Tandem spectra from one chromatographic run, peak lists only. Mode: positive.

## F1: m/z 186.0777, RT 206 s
94.990 (3), 96.056 (9), 113.000 (36), 114.066 (37), 139.062 (12), 141.077 (100), 142.079 (8)

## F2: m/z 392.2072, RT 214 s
204.088 (100), 205.091 (10), 287.125 (12), 288.128 (2), 305.136 (7), 333.130 (18), 334.134 (4)

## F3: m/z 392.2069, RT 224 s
204.088 (100), 205.091 (10), 287.125 (13), 305.136 (5), 333.130 (18), 334.133 (3)

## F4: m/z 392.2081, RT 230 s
204.088 (100), 205.091 (10), 287.125 (12), 305.135 (6), 333.131 (18), 334.133 (4)

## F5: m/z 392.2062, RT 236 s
204.088 (100), 205.091 (10), 287.126 (12), 305.135 (6), 333.131 (18), 334.134 (4)

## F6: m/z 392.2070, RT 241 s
204.088 (100), 205.090 (10), 287.125 (12), 288.128 (2), 305.135 (6), 333.131 (19), 334.133 (4)

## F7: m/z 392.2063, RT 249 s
204.088 (100), 205.090 (10), 287.125 (13), 305.135 (6), 333.130 (19), 334.133 (4)

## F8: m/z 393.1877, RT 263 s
204.088 (100), 205.091 (15), 287.125 (11), 305.136 (6), 333.130 (18), 334.132 (4)

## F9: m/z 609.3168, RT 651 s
114.102 (3), 138.091 (7), 140.107 (20), 141.112 (9), 279.180 (9), 280.183 (2), 281.196 (14), 284.107 (3), 298.224 (3), 607.302 (24), 609.314 (100)

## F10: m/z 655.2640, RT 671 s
136.076 (13), 159.091 (11), 162.054 (12), 244.100 (7), 272.103 (29), 309.123 (100), 310.127 (21), 366.145 (69), 367.149 (13), 465.212 (21), 466.218 (8), 499.171 (23), 500.175 (7), 556.195 (11)

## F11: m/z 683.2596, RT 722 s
277.097 (4), 284.198 (3), 394.140 (43), 395.144 (8), 404.126 (5), 538.185 (3), 584.187 (100), 585.191 (30), 585.340 (4), 586.195 (6), 594.172 (6), 595.174 (3), 603.348 (5), 683.255 (5)

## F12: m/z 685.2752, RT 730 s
222.091 (26), 263.118 (100), 264.121 (18), 279.098 (9), 302.113 (11), 303.114 (8), 307.107 (39), 320.140 (9), 396.155 (47), 397.158 (11), 419.209 (11), 453.166 (14), 495.225 (12), 586.203 (9)

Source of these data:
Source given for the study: freshwater phytoplankton environmental sample
Mass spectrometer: impact
Study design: Phytoplankton and cyanopeptide profiles were studied in three hypertrophic fishponds sampled monthly from April to September. Plankton-net biomass extracts were analysed by LC-MS/MS and GNPS molecular networking.
Method: C18 reversed-phase, ESI positive, Bruker Impact HD QTOF
Material: plankton net biomass from pond surface water
Extract: 75% methanol in water
Setting: eutrophic fishpond
Title: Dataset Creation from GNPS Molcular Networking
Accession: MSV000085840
